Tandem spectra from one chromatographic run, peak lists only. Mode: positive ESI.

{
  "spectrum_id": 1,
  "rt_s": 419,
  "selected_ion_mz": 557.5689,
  "ions": [[102.9563, 14], [104.1112, 27], [133.0910, 14], [146.9779, 14], [184.0729, 31], [186.0338, 14], [186.0799, 12], [245.0331, 12], [256.2628, 87], [257.2649, 22], [284.2957, 100], [285.2999, 35], [294.3109, 13], [331.1017, 13], [468.2486, 28], [537.8263, 13], [554.3632, 16], [555.9003, 13]]
}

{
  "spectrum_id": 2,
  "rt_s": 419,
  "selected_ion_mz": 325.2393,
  "ions": [[95.0847, 65], [107.0197, 58], [158.0365, 59], [163.1504, 55], [167.0425, 57], [182.9540, 58], [184.0704, 100], [188.0603, 62], [191.0781, 73], [192.0967, 70], [226.1549, 61], [230.7877, 52], [235.1287, 64], [253.0619, 51], [256.0071, 69], [262.1468, 81], [304.6890, 60], [323.1736, 61]]
}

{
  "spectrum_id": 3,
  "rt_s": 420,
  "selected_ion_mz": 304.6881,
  "ions": [[109.0662, 78], [125.0008, 88], [136.9331, 88], [147.8567, 88], [154.9396, 83], [170.9100, 69], [181.0325, 78], [192.9519, 80], [196.9508, 73], [216.9157, 80], [230.1238, 77], [233.1501, 83], [240.0960, 100], [241.0081, 69], [264.1597, 83], [275.0307, 77], [281.6940, 75], [288.1195, 78]]
}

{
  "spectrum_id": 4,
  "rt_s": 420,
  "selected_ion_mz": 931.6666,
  "ions": [[350.2109, 6], [378.2652, 6], [415.2581, 7], [416.9053, 10], [423.2853, 7], [448.3291, 9], [449.2595, 6], [466.2377, 6], [466.2781, 6], [466.3295, 100], [467.3329, 50], [467.3973, 8], [468.3332, 12], [484.1696, 6], [488.3507, 6], [651.3593, 6], [742.8024, 6], [787.6554, 7]]
}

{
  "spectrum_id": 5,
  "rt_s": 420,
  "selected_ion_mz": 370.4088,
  "ions": [[109.1077, 11], [113.0612, 11], [115.0536, 10], [170.1905, 12], [196.1115, 10], [200.9908, 11], [202.2146, 19], [214.9080, 10], [230.2528, 22], [231.0895, 13], [286.3128, 11], [311.2906, 12], [312.3205, 18], [324.3263, 11], [324.9956, 11], [351.0787, 12], [352.3871, 19], [370.4067, 100]]
}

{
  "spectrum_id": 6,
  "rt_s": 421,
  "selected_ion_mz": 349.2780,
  "ions": [[113.0717, 30], [122.0564, 64], [123.0793, 74], [136.9304, 32], [149.1267, 40], [154.9383, 46], [161.9608, 53], [165.1249, 41], [179.1422, 100], [216.9099, 42], [224.0835, 60], [251.0122, 35], [254.8491, 35], [286.9627, 32], [293.2113, 56], [307.2206, 48], [329.1971, 39], [339.2947, 35]]
}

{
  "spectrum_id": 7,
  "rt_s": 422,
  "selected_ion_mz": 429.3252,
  "ions": [[93.0706, 19], [136.9293, 20], [158.9627, 23], [165.0892, 21], [179.9744, 26], [195.9946, 19], [208.0848, 21], [219.1890, 25], [235.9923, 20], [236.1543, 20], [256.2591, 22], [270.9166, 20], [284.1698, 23], [298.3059, 27], [311.2961, 100], [314.1128, 21], [401.2016, 19], [403.2080, 20]]
}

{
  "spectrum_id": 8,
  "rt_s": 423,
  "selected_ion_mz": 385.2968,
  "ions": [[95.0864, 25], [102.9258, 29], [105.0656, 25], [159.9874, 31], [163.9768, 22], [167.0782, 25], [188.1609, 35], [196.9647, 23], [227.0257, 34], [255.1635, 23], [271.0671, 26], [285.9830, 25], [292.8918, 24], [294.1091, 26], [305.1220, 26], [320.3296, 27], [322.2405, 23], [385.2946, 100]]
}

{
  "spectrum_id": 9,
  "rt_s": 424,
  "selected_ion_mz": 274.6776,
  "ions": [[109.1119, 77], [121.9883, 87], [134.9396, 62], [159.9799, 72], [161.0937, 61], [162.9469, 57], [170.9620, 72], [172.9524, 71], [184.0739, 64], [192.9543, 72], [194.9628, 59], [198.9782, 77], [228.9839, 67], [230.9111, 100], [233.9221, 71], [234.9505, 97], [242.9139, 78], [252.9412, 84]]
}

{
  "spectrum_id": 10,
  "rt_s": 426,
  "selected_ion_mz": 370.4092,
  "ions": [[100.0746, 60], [116.1078, 57], [131.0816, 62], [133.0955, 60], [172.9604, 100], [182.0833, 74], [195.0908, 63], [202.2172, 56], [244.2924, 58], [246.1238, 59], [254.8811, 69], [257.1214, 59], [318.8792, 49], [321.2311, 50], [326.3454, 73], [327.0285, 62], [337.1406, 55], [352.3883, 53]]
}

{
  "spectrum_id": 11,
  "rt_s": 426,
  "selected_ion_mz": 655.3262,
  "ions": [[259.1859, 32], [324.0571, 32], [369.1796, 45], [370.1987, 41], [387.1837, 32], [419.6636, 38], [444.1933, 31], [456.5190, 30], [458.1187, 31], [474.2344, 29], [500.4902, 34], [527.2098, 30], [555.2327, 32], [568.5244, 32], [599.2473, 100], [652.3593, 34], [653.2993, 55], [655.3208, 52]]
}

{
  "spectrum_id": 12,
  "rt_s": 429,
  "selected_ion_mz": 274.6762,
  "ions": [[125.0009, 55], [161.9634, 56], [162.9444, 99], [179.9451, 61], [180.9567, 52], [184.0729, 100], [189.8645, 66], [193.9589, 52], [198.9657, 90], [209.9423, 57], [210.9638, 84], [215.0159, 70], [232.0975, 77], [233.0621, 63], [249.1659, 54], [258.0438, 99], [266.1872, 54], [273.1506, 63]]
}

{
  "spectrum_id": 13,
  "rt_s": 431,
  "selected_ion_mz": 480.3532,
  "ions": [[155.0104, 35], [175.1457, 41], [184.0779, 47], [207.0675, 38], [217.1063, 39], [218.0157, 40], [226.1157, 42], [238.1544, 45], [267.0284, 37], [308.3280, 100], [309.3407, 49], [326.3385, 39], [378.2769, 38], [432.8487, 39], [449.2006, 40], [462.3208, 41], [477.3448, 41], [480.3589, 45]]
}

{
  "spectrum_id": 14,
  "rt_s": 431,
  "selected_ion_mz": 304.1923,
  "ions": [[69.8826, 36], [109.1036, 43], [121.1068, 40], [122.1014, 50], [136.9363, 45], [175.1457, 43], [179.1130, 42], [184.0692, 100], [201.1262, 41], [201.1629, 32], [237.1211, 34], [238.8824, 40], [241.0483, 37], [245.0794, 34], [257.1947, 40], [270.9624, 38], [283.0677, 38], [285.9193, 50]]
}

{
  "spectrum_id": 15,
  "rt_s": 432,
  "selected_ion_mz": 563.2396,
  "ions": [[106.0526, 56], [114.0425, 54], [171.8943, 49], [184.0713, 51], [226.9552, 57], [253.1628, 43], [270.2773, 59], [279.9076, 54], [289.2889, 52], [305.2090, 55], [346.1101, 56], [357.3300, 45], [381.3376, 53], [469.4170, 44], [501.2935, 100], [502.2986, 87], [523.3348, 49], [561.3265, 59]]
}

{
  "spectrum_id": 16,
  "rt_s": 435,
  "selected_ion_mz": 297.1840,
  "ions": [[105.0699, 68], [113.0635, 58], [119.0844, 60], [159.1110, 61], [163.0768, 56], [177.1628, 62], [203.0889, 60], [210.9064, 67], [214.9249, 94], [232.1586, 68], [232.9250, 100], [233.2630, 56], [252.1895, 54], [257.2430, 71], [269.9163, 64], [277.1994, 61], [280.9007, 72], [295.2091, 51]]
}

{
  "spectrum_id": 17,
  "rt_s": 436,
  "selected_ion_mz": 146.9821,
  "ions": [[103.9599, 93], [123.9583, 100]]
}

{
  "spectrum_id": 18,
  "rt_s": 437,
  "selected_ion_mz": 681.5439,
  "ions": [[203.1260, 57], [258.2277, 60], [259.2250, 60], [271.0746, 60], [341.3066, 76], [355.9377, 76], [392.2932, 59], [478.3203, 56], [491.2563, 61], [500.2372, 90], [522.5061, 56], [524.4880, 81], [538.4733, 63], [538.5148, 74], [542.4885, 100], [557.2801, 64], [610.2682, 59], [651.4266, 60]]
}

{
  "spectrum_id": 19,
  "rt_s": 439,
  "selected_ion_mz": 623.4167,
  "ions": [[113.0676, 68], [163.1452, 68], [224.1373, 76], [295.1700, 72], [296.1253, 69], [309.6765, 77], [335.2224, 66], [339.1961, 73], [354.8905, 75], [364.2930, 65], [529.2211, 96], [532.3314, 68], [532.3567, 69], [545.2098, 100], [573.2338, 72], [605.2396, 75], [621.2502, 76], [621.3719, 80]]
}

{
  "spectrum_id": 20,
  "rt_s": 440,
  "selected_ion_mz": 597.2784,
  "ions": [[95.0536, 39], [133.1047, 34], [135.1178, 38], [143.0904, 38], [167.0656, 34], [209.1394, 42], [230.9267, 34], [258.1049, 34], [376.2338, 34], [378.1382, 36], [479.2376, 37], [503.2438, 34], [549.2471, 42], [553.2787, 66], [553.3130, 34], [567.2546, 34], [580.2612, 59], [597.2771, 100]]
}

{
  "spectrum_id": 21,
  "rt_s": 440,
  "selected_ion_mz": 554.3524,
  "ions": [[142.0242, 11], [155.0113, 26], [163.1453, 11], [220.9334, 11], [242.0440, 11], [260.0738, 12], [285.2993, 11], [294.3075, 12], [311.1626, 11], [313.3065, 12], [357.2440, 12], [369.3352, 100], [370.3361, 17], [487.2300, 13], [501.3000, 12], [551.3187, 13], [552.3279, 13], [552.3854, 71]]
}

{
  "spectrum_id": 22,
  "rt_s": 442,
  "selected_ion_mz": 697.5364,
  "ions": [[262.1885, 51], [320.1840, 49], [323.1234, 45], [337.1333, 50], [342.2066, 44], [406.2493, 46], [426.2124, 46], [538.5122, 50], [542.4905, 81], [543.4820, 50], [544.5149, 56], [545.5148, 53], [558.5278, 88], [565.4177, 50], [596.2321, 46], [616.7203, 45], [640.4667, 100], [695.4083, 53]]
}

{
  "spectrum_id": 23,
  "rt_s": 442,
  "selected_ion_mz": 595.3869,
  "ions": [[104.1097, 31], [142.1094, 46], [155.0873, 36], [166.1285, 36], [192.9631, 37], [201.0699, 31], [203.0547, 44], [204.1473, 32], [219.1127, 50], [232.1250, 32], [249.1536, 38], [312.3202, 32], [331.2189, 36], [378.7183, 39], [475.2486, 32], [503.3057, 35], [553.2830, 100], [561.4048, 31]]
}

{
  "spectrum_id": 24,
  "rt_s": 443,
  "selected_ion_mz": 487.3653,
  "ions": [[109.1016, 12], [115.0899, 14], [160.0806, 15], [169.0948, 11], [195.1130, 13], [220.9447, 11], [226.0889, 12], [233.1533, 13], [256.2555, 15], [268.0891, 11], [279.2293, 13], [284.2893, 13], [294.1161, 11], [331.2213, 17], [339.1631, 11], [348.9170, 13], [365.1704, 13], [487.3630, 100]]
}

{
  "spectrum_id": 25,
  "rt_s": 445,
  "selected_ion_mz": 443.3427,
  "ions": [[57.8980, 61], [119.0865, 58], [174.1339, 65], [205.1290, 76], [212.2313, 62], [224.1345, 74], [249.1882, 60], [252.0820, 72], [264.1407, 64], [264.2570, 67], [268.1772, 64], [284.3076, 87], [301.2156, 100], [303.1038, 64], [303.2285, 58], [312.3242, 81], [328.1951, 67], [434.7257, 61]]
}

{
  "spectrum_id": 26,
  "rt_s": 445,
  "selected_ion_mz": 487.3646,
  "ions": [[98.9892, 47], [124.1242, 49], [140.0918, 43], [142.9168, 48], [145.0623, 38], [183.0643, 45], [193.1069, 54], [235.1195, 41], [237.0448, 39], [256.2606, 100], [274.1215, 52], [295.1934, 42], [308.9026, 46], [311.1591, 50], [317.1768, 41], [331.2125, 52], [471.1515, 45], [487.3598, 69]]
}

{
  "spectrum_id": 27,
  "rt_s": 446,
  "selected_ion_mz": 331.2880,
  "ions": [[108.0839, 75], [117.0721, 88], [142.0169, 65], [183.0830, 68], [189.0515, 84], [212.9503, 65], [227.0919, 74], [229.0533, 72], [240.1168, 70], [241.0670, 63], [243.0598, 63], [247.0983, 74], [254.1639, 65], [277.1394, 77], [294.9217, 58], [303.1828, 100], [305.1709, 61], [321.2169, 47]]
}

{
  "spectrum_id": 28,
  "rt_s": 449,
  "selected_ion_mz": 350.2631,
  "ions": [[111.0274, 33], [111.1196, 36], [112.0279, 77], [113.0273, 34], [130.9986, 50], [223.0490, 75], [231.1405, 35], [253.1911, 33], [261.1360, 35], [263.8848, 33], [296.9263, 34], [297.1046, 33], [313.2065, 49], [313.2580, 47], [317.1018, 36], [318.1688, 36], [331.2179, 100], [348.2482, 35]]
}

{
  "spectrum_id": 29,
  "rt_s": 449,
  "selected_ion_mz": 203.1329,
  "ions": [[100.9898, 33], [105.0717, 26], [112.9871, 50], [115.9727, 40], [130.9984, 67], [141.9338, 34], [143.9956, 42], [145.1028, 40], [149.0136, 100], [155.0994, 49], [174.9745, 61], [178.9857, 26], [183.1500, 15], [186.1663, 23], [188.9802, 41], [189.0376, 40], [191.9860, 50], [201.1457, 36]]
}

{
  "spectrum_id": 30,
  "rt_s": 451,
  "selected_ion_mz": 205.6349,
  "ions": [[98.9771, 8], [99.9073, 13], [104.0953, 21], [105.9542, 17], [112.9575, 27], [112.9956, 19], [118.9603, 20], [121.0979, 19], [122.9942, 18], [131.0028, 36], [131.0905, 33], [134.9927, 28], [149.0110, 100], [159.0177, 17], [164.9459, 17], [166.0282, 26], [167.0320, 17], [200.9849, 17]]
}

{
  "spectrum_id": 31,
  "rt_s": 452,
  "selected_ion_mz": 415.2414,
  "ions": [[137.0182, 10], [140.9547, 10], [160.0731, 10], [171.1104, 10], [191.0751, 10], [243.1063, 11], [272.0867, 12], [276.1404, 13], [295.1941, 49], [296.7108, 10], [296.9335, 11], [313.2054, 38], [314.2044, 16], [331.2157, 100], [332.2192, 28], [349.2292, 14], [367.1979, 37], [368.1980, 16]]
}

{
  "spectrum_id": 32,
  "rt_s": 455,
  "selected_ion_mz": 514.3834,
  "ions": [[109.1013, 12], [231.1440, 48], [295.1968, 8], [313.2018, 19], [313.2657, 10], [331.2161, 21], [331.6815, 8], [332.2179, 8], [348.1958, 24], [348.6935, 19], [350.2575, 100], [350.3462, 8], [350.7591, 60], [350.9683, 9], [351.2633, 21], [352.2669, 8], [359.8277, 8], [367.1959, 22]]
}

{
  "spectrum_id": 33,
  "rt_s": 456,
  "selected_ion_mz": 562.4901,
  "ions": [[104.0409, 42], [109.1039, 36], [138.0514, 36], [147.1420, 36], [161.9511, 41], [166.8190, 44], [183.9266, 35], [184.0718, 98], [196.0702, 39], [219.1756, 100], [220.1771, 36], [233.1537, 51], [284.2950, 58], [304.2619, 46], [305.2444, 37], [367.1943, 46], [436.2744, 36], [471.2729, 36]]
}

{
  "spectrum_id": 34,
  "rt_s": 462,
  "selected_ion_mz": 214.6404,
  "ions": [[95.0809, 40], [97.9650, 43], [106.0632, 43], [107.0836, 40], [117.0702, 84], [129.0676, 46], [131.0042, 100], [132.0035, 40], [133.9783, 62], [137.0647, 45], [143.0240, 60], [143.0526, 52], [149.0131, 47], [149.0421, 40], [153.0189, 56], [160.0634, 48], [180.1057, 45], [203.1259, 53]]
}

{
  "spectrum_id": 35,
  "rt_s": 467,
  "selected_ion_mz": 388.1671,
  "ions": [[133.0911, 17], [147.1130, 39], [175.1092, 18], [184.1155, 20], [196.0006, 18], [197.9882, 21], [257.1920, 18], [266.2722, 20], [296.3277, 31], [296.3517, 20], [337.1849, 18], [341.2988, 20], [343.1930, 100], [343.2564, 20], [344.2052, 53], [345.2159, 21], [361.2008, 53], [370.1670, 20]]
}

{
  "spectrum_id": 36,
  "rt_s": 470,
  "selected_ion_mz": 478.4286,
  "ions": [[132.9853, 24], [175.0299, 33], [178.1540, 30], [200.2021, 100], [201.2067, 34], [202.2137, 23], [233.2353, 27], [253.1154, 23], [259.1858, 22], [275.1859, 24], [288.2581, 25], [355.2233, 29], [369.2295, 22], [396.8354, 22], [396.9464, 22], [405.2315, 22], [475.4348, 22], [478.4242, 60]]
}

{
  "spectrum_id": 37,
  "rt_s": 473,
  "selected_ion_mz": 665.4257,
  "ions": [[133.0988, 51], [135.1120, 87], [169.0999, 51], [185.1340, 61], [199.1465, 53], [203.1509, 55], [209.1372, 100], [283.0163, 78], [307.2033, 60], [343.2410, 57], [348.6956, 52], [376.7620, 63], [483.3080, 53], [521.5190, 58], [523.4350, 55], [583.4215, 52], [606.4054, 76], [607.3919, 80]]
}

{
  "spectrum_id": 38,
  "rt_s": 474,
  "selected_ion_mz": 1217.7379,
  "ions": [[135.0784, 8], [440.2874, 10], [492.8961, 8], [549.2744, 7], [553.2546, 14], [554.2596, 23], [555.2463, 16], [560.3953, 8], [578.8138, 7], [579.7904, 8], [580.4161, 100], [581.4160, 40], [582.4187, 26], [583.4267, 8], [584.4274, 15], [691.3176, 10], [818.5536, 8], [1102.9723, 7]]
}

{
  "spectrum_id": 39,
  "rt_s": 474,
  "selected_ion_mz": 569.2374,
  "ions": [[133.1023, 24], [134.9813, 25], [159.0430, 25], [173.1378, 24], [182.1932, 24], [184.0737, 100], [185.0741, 26], [219.1684, 26], [234.9089, 28], [300.8914, 27], [318.1584, 27], [336.1368, 25], [348.1974, 30], [383.3548, 42], [404.7511, 24], [541.2258, 24], [567.4619, 32], [567.4925, 32]]
}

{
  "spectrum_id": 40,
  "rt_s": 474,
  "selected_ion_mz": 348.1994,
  "ions": [[108.1397, 8], [194.0419, 9], [203.1395, 13], [219.1727, 100], [220.1765, 21], [227.1097, 8], [238.1113, 9], [248.1025, 11], [251.1130, 9], [264.2644, 20], [270.1020, 8], [317.1382, 20], [320.8994, 9], [323.1893, 10], [331.2392, 10], [335.1541, 38], [336.1557, 18], [343.2078, 8]]
}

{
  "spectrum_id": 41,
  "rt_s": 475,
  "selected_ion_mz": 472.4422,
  "ions": [[104.0690, 8], [121.1046, 7], [170.9620, 6], [180.8105, 6], [227.1996, 6], [266.2034, 6], [275.1396, 7], [283.2621, 100], [284.2625, 29], [286.2724, 7], [298.9383, 6], [298.9795, 6], [308.1277, 8], [316.7019, 8], [345.2336, 11], [358.3194, 6], [406.7903, 6], [472.4426, 8]]
}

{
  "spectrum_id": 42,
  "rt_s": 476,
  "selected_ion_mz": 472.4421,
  "ions": [[112.9915, 10], [125.0055, 10], [150.9541, 10], [173.1066, 12], [177.0118, 10], [186.1016, 10], [205.0492, 10], [220.8473, 12], [261.0626, 12], [283.2624, 100], [284.2632, 38], [285.2778, 13], [302.8926, 12], [326.6799, 10], [345.2379, 12], [364.2249, 10], [424.4063, 14], [461.0948, 13]]
}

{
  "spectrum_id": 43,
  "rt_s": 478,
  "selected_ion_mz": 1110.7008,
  "ions": [[200.9459, 8], [375.2198, 9], [402.9090, 11], [443.3021, 8], [473.2001, 11], [481.3517, 9], [497.8503, 9], [501.3668, 9], [553.2912, 9], [557.4300, 8], [559.9404, 10], [580.4167, 100], [580.4948, 18], [581.4200, 30], [582.4270, 8], [582.4905, 11], [694.5502, 10], [773.5088, 9]]
}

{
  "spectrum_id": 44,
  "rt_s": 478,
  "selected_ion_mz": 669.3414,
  "ions": [[181.0295, 26], [198.0439, 10], [264.1388, 10], [283.1081, 13], [313.1204, 19], [339.1720, 17], [339.2914, 11], [369.1794, 100], [370.1811, 19], [501.1349, 17], [504.8596, 11], [513.5803, 12], [532.5031, 15], [533.4804, 10], [557.2096, 50], [613.2680, 65], [614.2670, 34], [615.2725, 17]]
}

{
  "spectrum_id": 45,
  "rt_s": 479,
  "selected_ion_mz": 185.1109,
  "ions": [[101.9576, 64], [113.9640, 88], [116.0050, 29], [119.0821, 59], [131.0839, 58], [133.9803, 100], [147.1128, 42], [157.0103, 58], [167.0372, 39], [169.0328, 52], [181.0533, 98]]
}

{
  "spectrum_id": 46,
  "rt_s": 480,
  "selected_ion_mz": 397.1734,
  "ions": [[147.1138, 100], [162.1380, 55], [198.1136, 53], [210.1065, 56], [214.0253, 50], [220.1469, 48], [225.1446, 44], [244.1212, 46], [247.0979, 47], [261.0942, 46], [264.1757, 51], [280.9132, 47], [307.0706, 44], [323.1979, 44], [343.2210, 55], [363.1831, 60], [365.1662, 48], [374.1488, 52]]
}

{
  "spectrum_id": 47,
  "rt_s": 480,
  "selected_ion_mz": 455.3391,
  "ions": [[109.1015, 26], [121.1024, 29], [131.0359, 29], [155.1168, 26], [172.1707, 30], [234.1533, 26], [253.0139, 25], [281.1867, 32], [283.2646, 71], [283.3085, 26], [284.2978, 32], [308.2009, 36], [322.8583, 29], [365.0028, 25], [374.2988, 25], [416.0121, 26], [444.2440, 30], [455.3326, 100]]
}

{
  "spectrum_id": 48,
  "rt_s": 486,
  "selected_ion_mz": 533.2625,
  "ions": [[101.0939, 5], [111.1114, 5], [119.0841, 8], [224.1255, 5], [313.2056, 5], [358.2521, 5], [369.2067, 5], [397.3033, 5], [489.2584, 10], [505.2568, 10], [515.1683, 5], [515.2437, 81], [516.2482, 40], [517.2497, 5], [518.2343, 5], [531.2256, 10], [531.3943, 5], [533.2553, 100]]
}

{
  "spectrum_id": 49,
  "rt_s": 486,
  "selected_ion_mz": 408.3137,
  "ions": [[137.0840, 35], [163.7962, 32], [167.1118, 33], [173.0966, 100], [191.1132, 36], [192.1049, 32], [250.1777, 40], [250.9841, 36], [256.2771, 40], [261.1268, 38], [266.1713, 75], [293.2744, 30], [334.2472, 55], [345.1749, 51], [370.0136, 37], [384.0553, 34], [391.3237, 31], [405.3879, 31]]
}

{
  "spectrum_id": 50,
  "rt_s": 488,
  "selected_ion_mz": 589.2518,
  "ions": [[104.1037, 8], [109.0248, 9], [173.1458, 9], [175.1485, 9], [231.1624, 8], [277.2124, 8], [295.1972, 21], [296.2032, 16], [313.2064, 33], [314.2054, 8], [331.2159, 34], [335.1279, 9], [478.4280, 9], [527.3015, 9], [529.2325, 12], [530.3365, 10], [587.2296, 12], [589.2442, 100]]
}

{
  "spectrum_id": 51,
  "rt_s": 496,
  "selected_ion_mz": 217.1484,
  "ions": [[87.1226, 42], [95.0899, 33], [97.9175, 36], [98.9742, 42], [100.9878, 33], [105.0004, 26], [112.9913, 33], [113.0802, 11], [127.9623, 23], [131.0036, 100], [142.9902, 29], [149.0167, 32], [167.0396, 38], [167.0833, 10], [189.1307, 26], [191.0832, 16], [199.1929, 34], [206.0726, 30]]
}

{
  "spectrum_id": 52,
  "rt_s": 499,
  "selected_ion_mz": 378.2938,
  "ions": [[111.1166, 24], [112.0284, 42], [121.0391, 18], [123.1129, 18], [131.0013, 22], [211.1475, 41], [217.1445, 41], [223.0490, 43], [241.1551, 21], [245.1571, 100], [254.1575, 30], [254.1775, 18], [339.2255, 21], [341.2338, 56], [341.3003, 33], [359.2433, 25], [376.3262, 23], [378.2918, 44]]
}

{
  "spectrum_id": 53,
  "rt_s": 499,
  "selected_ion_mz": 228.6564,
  "ions": [[91.0516, 42], [93.0668, 34], [95.0846, 29], [108.0881, 38], [109.1141, 18], [112.9915, 38], [114.0957, 39], [119.0148, 27], [122.1049, 39], [131.0011, 100], [131.0842, 37], [133.1024, 24], [149.0127, 33], [151.1447, 33], [152.1489, 37], [167.0218, 34], [167.0501, 33], [169.1414, 36]]
}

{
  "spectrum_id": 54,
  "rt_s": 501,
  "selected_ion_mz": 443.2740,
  "ions": [[160.9903, 15], [181.1263, 16], [228.2352, 15], [263.1553, 20], [283.0945, 15], [284.0792, 19], [291.2238, 15], [295.0719, 18], [317.0525, 15], [323.2260, 34], [331.3008, 18], [341.2368, 100], [341.2734, 16], [343.2115, 18], [345.2781, 15], [359.2458, 94], [360.2477, 17], [395.3073, 17]]
}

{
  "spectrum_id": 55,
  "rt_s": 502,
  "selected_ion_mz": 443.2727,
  "ions": [[149.0127, 14], [165.0945, 16], [175.1432, 14], [177.0048, 30], [182.9755, 15], [220.0795, 16], [259.1732, 16], [293.1723, 14], [304.8550, 14], [311.2924, 14], [323.2267, 32], [324.2276, 19], [341.2367, 100], [359.2456, 65], [360.2481, 38], [377.2632, 22], [400.2465, 15], [409.3140, 14]]
}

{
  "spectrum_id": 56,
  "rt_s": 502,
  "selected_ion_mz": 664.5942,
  "ions": [[125.1011, 5], [140.0542, 6], [229.8760, 5], [287.2171, 8], [305.1852, 6], [305.9117, 7], [306.2740, 7], [360.8545, 5], [363.1932, 6], [381.2975, 100], [382.2997, 38], [383.3003, 12], [383.6930, 7], [384.3439, 5], [492.4655, 8], [494.4301, 8], [528.6131, 8], [661.4909, 5]]
}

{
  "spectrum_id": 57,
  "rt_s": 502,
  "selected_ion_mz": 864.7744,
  "ions": [[184.0730, 21], [265.0465, 4], [326.2163, 4], [359.7483, 5], [381.3003, 5], [382.3073, 6], [423.2817, 4], [465.2535, 10], [491.0746, 4], [503.3623, 4], [506.4539, 100], [507.4576, 54], [507.5680, 4], [508.4584, 12], [553.3380, 4], [586.5837, 5], [604.5983, 5], [606.6071, 5]]
}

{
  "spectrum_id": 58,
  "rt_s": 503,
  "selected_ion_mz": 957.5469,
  "ions": [[196.1730, 7], [213.1362, 9], [378.2859, 14], [381.2960, 8], [420.7769, 7], [421.7729, 6], [465.7917, 7], [466.9300, 7], [474.3256, 7], [481.3340, 6], [557.4533, 6], [558.4607, 6], [599.2245, 100], [600.2245, 46], [601.2310, 14], [601.3230, 6], [603.2560, 8], [664.6684, 7]]
}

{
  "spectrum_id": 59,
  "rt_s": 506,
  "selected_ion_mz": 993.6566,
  "ions": [[107.0463, 29], [184.0704, 30], [288.2345, 31], [381.0014, 27], [381.2945, 100], [382.3190, 31], [387.0701, 29], [395.0386, 27], [400.9149, 33], [475.2137, 28], [507.4414, 32], [531.3875, 36], [635.3337, 89], [636.3352, 60], [700.2905, 31], [795.6248, 35], [891.7052, 28], [953.6896, 29]]
}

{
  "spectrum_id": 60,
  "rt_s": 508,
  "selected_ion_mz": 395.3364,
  "ions": [[105.0712, 46], [121.0982, 52], [133.0633, 46], [134.9490, 48], [143.0859, 45], [155.0835, 49], [156.0374, 47], [157.0228, 44], [176.9588, 46], [195.1380, 46], [197.1408, 50], [199.1592, 50], [225.0733, 50], [225.1658, 76], [227.1818, 60], [281.1037, 46], [347.2302, 94], [365.2389, 100]]
}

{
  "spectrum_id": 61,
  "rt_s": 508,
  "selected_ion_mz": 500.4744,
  "ions": [[123.0054, 9], [139.1423, 9], [158.9616, 14], [224.8048, 9], [228.2317, 29], [242.2458, 13], [256.2643, 15], [269.2466, 12], [270.2755, 13], [271.2792, 9], [283.2578, 44], [311.2936, 100], [311.3554, 9], [312.2968, 38], [445.4107, 9], [452.4484, 10], [461.1970, 10], [498.4724, 14]]
}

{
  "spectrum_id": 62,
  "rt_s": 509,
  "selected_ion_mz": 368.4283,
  "ions": [[119.0864, 19], [136.1160, 17], [157.1017, 21], [158.0988, 16], [159.1091, 24], [161.1393, 15], [177.9892, 17], [185.1297, 18], [196.0011, 17], [206.9560, 16], [255.0589, 15], [325.1895, 15], [325.7098, 17], [333.0736, 16], [345.2228, 30], [351.2094, 16], [355.2878, 17], [368.4252, 100]]
}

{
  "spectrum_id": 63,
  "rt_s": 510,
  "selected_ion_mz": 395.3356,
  "ions": [[83.9333, 37], [117.1280, 49], [141.0726, 38], [146.1108, 42], [154.9386, 39], [155.0252, 42], [172.9520, 37], [185.9141, 38], [191.1410, 40], [197.1320, 37], [199.1450, 100], [214.1709, 36], [225.1566, 52], [231.1772, 39], [311.2322, 42], [325.2538, 42], [345.2151, 38], [365.1664, 37]]
}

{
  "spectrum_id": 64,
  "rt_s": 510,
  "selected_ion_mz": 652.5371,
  "ions": [[163.1447, 12], [166.1309, 12], [210.1412, 12], [258.1776, 12], [311.9309, 13], [365.2459, 15], [398.3104, 13], [500.4801, 13], [508.4295, 17], [514.4628, 19], [514.5087, 11], [515.0593, 11], [524.0168, 11], [530.3789, 13], [592.3040, 11], [613.5526, 12], [650.5040, 13], [652.5326, 100]]
}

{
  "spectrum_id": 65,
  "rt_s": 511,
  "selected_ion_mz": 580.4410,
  "ions": [[55.9517, 15], [67.0017, 16], [104.1077, 40], [109.0621, 16], [173.1327, 17], [177.0249, 20], [184.0724, 100], [184.1152, 16], [185.0718, 13], [193.1040, 16], [195.0047, 16], [241.9665, 14], [258.1097, 14], [319.1847, 17], [406.8227, 21], [515.7371, 13], [575.8560, 15], [580.4327, 39]]
}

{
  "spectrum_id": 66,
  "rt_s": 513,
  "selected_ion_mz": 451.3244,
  "ions": [[46.9172, 50], [122.0544, 48], [128.9522, 50], [135.9955, 44], [153.0876, 46], [168.0903, 47], [179.9906, 43], [198.0916, 47], [207.0363, 46], [230.2477, 63], [233.0897, 46], [240.2741, 100], [258.2747, 63], [291.1664, 44], [315.2192, 48], [325.1718, 43], [404.4275, 46], [412.3012, 46]]
}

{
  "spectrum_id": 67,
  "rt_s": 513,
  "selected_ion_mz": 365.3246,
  "ions": [[109.1141, 55], [110.1178, 54], [123.0386, 69], [131.0976, 48], [140.0518, 45], [145.1198, 42], [156.9456, 52], [157.0998, 100], [158.1114, 49], [169.1104, 50], [176.9748, 61], [177.9949, 55], [211.1576, 57], [217.0831, 43], [239.0917, 46], [250.1656, 43], [281.8980, 47], [341.2765, 51]]
}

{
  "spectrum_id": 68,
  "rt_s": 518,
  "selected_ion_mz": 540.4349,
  "ions": [[123.1179, 42], [134.9998, 53], [158.9728, 44], [174.0157, 51], [185.1394, 40], [228.2323, 34], [237.1028, 33], [247.2514, 42], [256.2600, 100], [257.2681, 36], [271.2638, 37], [330.3386, 37], [352.3061, 42], [377.3492, 34], [383.4161, 35], [409.8209, 42], [473.2949, 37], [538.2963, 35]]
}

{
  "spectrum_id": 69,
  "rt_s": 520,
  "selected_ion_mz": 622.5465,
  "ions": [[104.1138, 15], [137.0668, 18], [184.0860, 18], [190.1389, 15], [288.9206, 16], [316.2863, 14], [336.3304, 15], [344.3137, 58], [345.3148, 25], [358.2069, 15], [367.2412, 14], [453.6848, 15], [491.2817, 15], [536.4985, 14], [601.3231, 15], [620.4130, 43], [620.9152, 30], [622.5375, 100]]
}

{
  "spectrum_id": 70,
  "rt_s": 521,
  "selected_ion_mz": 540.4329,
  "ions": [[123.0452, 62], [149.0758, 30], [191.1797, 30], [193.1870, 39], [209.1163, 35], [240.2278, 32], [256.2581, 100], [257.2715, 34], [283.2621, 35], [285.2607, 33], [310.2790, 32], [312.3038, 35], [370.9860, 41], [393.8143, 32], [531.9703, 54], [538.1075, 31], [538.1583, 40], [538.5782, 39]]
}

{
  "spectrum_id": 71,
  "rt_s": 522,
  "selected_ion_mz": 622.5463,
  "ions": [[104.1078, 37], [137.0553, 35], [137.1344, 30], [192.1739, 27], [204.1077, 22], [253.0335, 22], [274.2105, 27], [292.2230, 22], [298.3064, 26], [310.2792, 26], [344.3268, 22], [346.3180, 35], [483.3831, 22], [586.5156, 24], [620.4086, 92], [620.7778, 28], [620.9125, 23], [622.5411, 100]]
}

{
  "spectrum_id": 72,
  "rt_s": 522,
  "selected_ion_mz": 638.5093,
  "ions": [[115.0858, 34], [122.0325, 35], [133.0945, 41], [186.0745, 35], [208.2114, 35], [226.9617, 43], [248.1507, 34], [261.1302, 33], [271.1528, 39], [284.2959, 51], [285.2912, 33], [293.8948, 35], [297.2150, 35], [311.2942, 97], [313.3277, 35], [336.3221, 100], [338.3412, 44], [625.2179, 65]]
}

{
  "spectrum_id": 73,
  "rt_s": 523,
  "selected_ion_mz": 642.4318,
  "ions": [[109.1026, 51], [134.1048, 60], [205.1290, 54], [209.1336, 48], [285.2979, 58], [286.9160, 52], [292.9068, 48], [338.3372, 71], [346.2627, 54], [601.3087, 52], [625.2131, 81], [627.2267, 60], [639.3675, 59], [639.4448, 73], [639.6018, 62], [640.4766, 48], [640.5084, 100], [642.4279, 76]]
}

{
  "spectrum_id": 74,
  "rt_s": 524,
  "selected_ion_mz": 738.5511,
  "ions": [[111.1114, 24], [145.0575, 23], [164.0082, 100], [205.1887, 24], [239.2546, 26], [307.2989, 26], [363.2991, 24], [365.3108, 37], [381.1878, 24], [539.5292, 27], [572.2913, 31], [598.5348, 31], [599.5590, 23], [610.5369, 24], [627.4104, 25], [681.4746, 33], [695.4977, 74], [735.5282, 28]]
}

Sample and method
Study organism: Bryozoan and Tunicates
Instrument: maXis
Preparation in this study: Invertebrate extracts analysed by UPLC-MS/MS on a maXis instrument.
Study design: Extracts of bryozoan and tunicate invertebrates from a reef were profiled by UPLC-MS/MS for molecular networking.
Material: invertebrate extract (bryozoan or tunicate)
Method: UPLC-MS/MS, maXis
Title: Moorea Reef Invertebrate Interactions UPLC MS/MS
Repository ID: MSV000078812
